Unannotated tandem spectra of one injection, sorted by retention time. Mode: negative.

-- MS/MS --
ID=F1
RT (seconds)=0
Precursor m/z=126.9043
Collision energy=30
mass;Int. %
126.905;100

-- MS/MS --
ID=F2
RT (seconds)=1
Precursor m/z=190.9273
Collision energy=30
mass;Int. %
120.780;100

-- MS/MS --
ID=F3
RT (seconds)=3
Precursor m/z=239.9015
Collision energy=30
mass;Int. %
235.622;100

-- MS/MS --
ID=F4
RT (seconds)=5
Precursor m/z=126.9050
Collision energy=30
mass;Int. %
126.905;100

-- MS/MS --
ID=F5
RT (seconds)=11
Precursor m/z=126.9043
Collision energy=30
mass;Int. %
126.903;100

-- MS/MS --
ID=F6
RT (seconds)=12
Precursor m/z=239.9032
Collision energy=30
mass;Int. %
144.848;100

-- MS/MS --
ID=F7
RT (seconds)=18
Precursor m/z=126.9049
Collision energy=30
mass;Int. %
126.906;100

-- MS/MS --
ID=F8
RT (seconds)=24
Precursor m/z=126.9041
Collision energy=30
mass;Int. %
126.906;100

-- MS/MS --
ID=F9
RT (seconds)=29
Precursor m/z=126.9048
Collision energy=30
mass;Int. %
126.904;100

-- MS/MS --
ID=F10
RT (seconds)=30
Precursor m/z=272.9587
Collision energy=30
mass;Int. %
114.988;100
130.983;28

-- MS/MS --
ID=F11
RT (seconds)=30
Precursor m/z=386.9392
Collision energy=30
mass;Int. %
114.988;82
115.732;9
158.978;100

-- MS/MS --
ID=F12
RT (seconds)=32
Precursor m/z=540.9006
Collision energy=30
mass;Int. %
114.988;71
158.979;100
244.965;45

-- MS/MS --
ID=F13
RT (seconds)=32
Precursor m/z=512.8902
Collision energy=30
mass;Int. %
114.987;100
158.978;92
202.972;51

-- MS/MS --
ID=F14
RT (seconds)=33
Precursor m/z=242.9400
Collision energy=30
mass;Int. %
114.988;100
130.984;15

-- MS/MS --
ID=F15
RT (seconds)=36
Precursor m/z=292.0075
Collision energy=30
mass;Int. %
109.029;6
127.040;11
191.056;100

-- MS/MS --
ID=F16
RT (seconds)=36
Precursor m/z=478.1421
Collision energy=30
mass;Int. %
135.920;100

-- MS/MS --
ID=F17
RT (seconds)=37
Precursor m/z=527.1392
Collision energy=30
mass;Int. %
110.985;15
152.996;6
185.022;100

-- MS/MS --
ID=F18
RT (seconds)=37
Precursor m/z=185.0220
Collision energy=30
mass;Int. %
110.985;100

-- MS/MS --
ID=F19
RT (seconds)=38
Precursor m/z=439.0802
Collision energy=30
mass;Int. %
185.024;100

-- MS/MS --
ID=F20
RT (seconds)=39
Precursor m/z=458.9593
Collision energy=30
mass;Int. %
111.008;100
129.018;9
191.019;63
191.057;11

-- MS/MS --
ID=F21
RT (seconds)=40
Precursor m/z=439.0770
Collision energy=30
mass;Int. %
323.148;100
417.109;80

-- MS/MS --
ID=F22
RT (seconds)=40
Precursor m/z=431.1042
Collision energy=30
mass;Int. %
191.054;100

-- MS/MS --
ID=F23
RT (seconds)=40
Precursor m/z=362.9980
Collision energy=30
mass;Int. %
111.008;100
115.003;39
191.018;15

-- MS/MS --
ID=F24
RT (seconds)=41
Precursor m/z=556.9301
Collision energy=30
mass;Int. %
111.009;31
154.998;8
173.008;13
191.020;100

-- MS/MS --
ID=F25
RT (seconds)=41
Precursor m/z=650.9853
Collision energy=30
mass;Int. %
111.009;17
191.019;100
458.958;23

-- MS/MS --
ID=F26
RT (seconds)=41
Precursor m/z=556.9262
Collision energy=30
mass;Int. %
111.009;12
191.019;100
191.357;3
389.368;3

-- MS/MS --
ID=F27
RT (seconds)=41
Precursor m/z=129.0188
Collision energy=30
mass;Int. %
110.678;100

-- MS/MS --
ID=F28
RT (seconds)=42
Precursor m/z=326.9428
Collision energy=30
mass;Int. %
111.008;100
191.054;17

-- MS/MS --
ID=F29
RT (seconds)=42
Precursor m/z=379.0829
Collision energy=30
mass;Int. %
111.009;100

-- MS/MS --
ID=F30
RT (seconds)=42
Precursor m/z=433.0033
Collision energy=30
mass;Int. %
111.008;100
191.020;27
203.020;26
301.272;5

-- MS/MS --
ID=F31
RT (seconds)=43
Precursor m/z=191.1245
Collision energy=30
mass;Int. %
109.028;5
111.008;100
127.040;4

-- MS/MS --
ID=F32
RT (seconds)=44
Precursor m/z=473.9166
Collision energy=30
mass;Int. %
155.950;36
212.987;100
295.940;56

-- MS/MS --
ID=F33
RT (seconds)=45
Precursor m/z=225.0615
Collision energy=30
mass;Int. %
101.024;100

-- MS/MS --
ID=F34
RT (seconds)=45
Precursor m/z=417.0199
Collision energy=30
mass;Int. %
111.008;100
154.982;74
224.991;83
271.347;30

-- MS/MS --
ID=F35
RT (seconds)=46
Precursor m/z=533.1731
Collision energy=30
mass;Int. %
191.056;100

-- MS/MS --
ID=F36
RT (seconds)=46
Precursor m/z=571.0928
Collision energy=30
mass;Int. %
191.019;26
228.975;100

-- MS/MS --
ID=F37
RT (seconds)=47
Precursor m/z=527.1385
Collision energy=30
mass;Int. %
110.985;14
185.022;100

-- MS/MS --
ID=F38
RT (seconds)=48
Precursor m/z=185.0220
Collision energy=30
mass;Int. %
110.984;100

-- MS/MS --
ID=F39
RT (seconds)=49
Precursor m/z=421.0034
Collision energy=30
mass;Int. %
111.008;100
129.018;8
191.019;46
191.055;7

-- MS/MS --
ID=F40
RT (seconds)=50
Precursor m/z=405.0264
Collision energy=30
mass;Int. %
111.008;100
125.008;34
168.998;22
184.107;7
191.019;37
196.995;26

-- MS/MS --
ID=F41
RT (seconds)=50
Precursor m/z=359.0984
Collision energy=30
mass;Int. %
135.044;100

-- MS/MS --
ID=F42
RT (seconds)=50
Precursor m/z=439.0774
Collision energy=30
mass;Int. %
434.195;100

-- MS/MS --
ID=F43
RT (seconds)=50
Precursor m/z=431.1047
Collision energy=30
mass;Int. %
191.059;100

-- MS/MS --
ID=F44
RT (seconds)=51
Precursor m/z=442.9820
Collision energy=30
mass;Int. %
111.009;100

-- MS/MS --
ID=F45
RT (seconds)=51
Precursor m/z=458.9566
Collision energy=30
mass;Int. %
117.019;100
191.056;55

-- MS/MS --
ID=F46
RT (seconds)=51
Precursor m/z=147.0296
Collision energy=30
mass;Int. %
126.515;100

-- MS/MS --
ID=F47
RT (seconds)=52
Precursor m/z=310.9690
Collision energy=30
mass;Int. %
111.009;100

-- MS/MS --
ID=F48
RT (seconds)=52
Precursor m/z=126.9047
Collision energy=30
mass;Int. %
126.904;100

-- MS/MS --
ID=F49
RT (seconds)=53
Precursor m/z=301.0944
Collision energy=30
mass;Int. %
139.040;100

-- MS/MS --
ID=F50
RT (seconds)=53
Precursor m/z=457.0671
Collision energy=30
mass;Int. %
135.046;100

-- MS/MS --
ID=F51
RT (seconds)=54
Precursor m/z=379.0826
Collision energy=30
mass;Int. %
317.108;100

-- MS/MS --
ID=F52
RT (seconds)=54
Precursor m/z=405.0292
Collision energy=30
mass;Int. %
111.008;100
196.993;40

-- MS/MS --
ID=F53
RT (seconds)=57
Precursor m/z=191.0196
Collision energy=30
mass;Int. %
111.008;100

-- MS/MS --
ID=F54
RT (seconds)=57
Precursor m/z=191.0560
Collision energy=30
mass;Int. %
111.008;100
191.056;21

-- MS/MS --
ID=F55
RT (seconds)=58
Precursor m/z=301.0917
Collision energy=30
mass;Int. %
121.031;100

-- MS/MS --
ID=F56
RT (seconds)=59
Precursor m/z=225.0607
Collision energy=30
mass;Int. %
142.966;100

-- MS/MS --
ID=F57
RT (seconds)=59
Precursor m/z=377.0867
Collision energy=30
mass;Int. %
120.544;52
154.192;100

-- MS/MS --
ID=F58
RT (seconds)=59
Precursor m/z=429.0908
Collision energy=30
mass;Int. %
191.056;100

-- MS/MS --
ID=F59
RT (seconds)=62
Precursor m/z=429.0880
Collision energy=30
mass;Int. %
191.056;100

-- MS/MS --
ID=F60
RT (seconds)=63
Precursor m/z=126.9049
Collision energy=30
mass;Int. %
116.231;100

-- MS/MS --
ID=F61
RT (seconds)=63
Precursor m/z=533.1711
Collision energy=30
mass;Int. %
191.056;100
236.515;11

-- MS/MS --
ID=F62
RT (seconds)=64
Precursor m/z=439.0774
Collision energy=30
mass;Int. %
179.038;100

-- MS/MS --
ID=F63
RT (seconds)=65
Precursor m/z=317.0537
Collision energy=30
mass;Int. %
164.987;70
317.053;100

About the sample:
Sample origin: Ipomoea batatas
Mass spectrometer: Shimadzu LCMS-9030
Strain: Jane
Extract: 80% methanol
Material: leaves
Method: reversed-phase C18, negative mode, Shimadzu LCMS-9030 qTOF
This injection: chromatography: Reversed phase; Shim pack Velox C18 (100 x 2.1 mm, 2.7 um); sample source: leaves Biological Replication
Data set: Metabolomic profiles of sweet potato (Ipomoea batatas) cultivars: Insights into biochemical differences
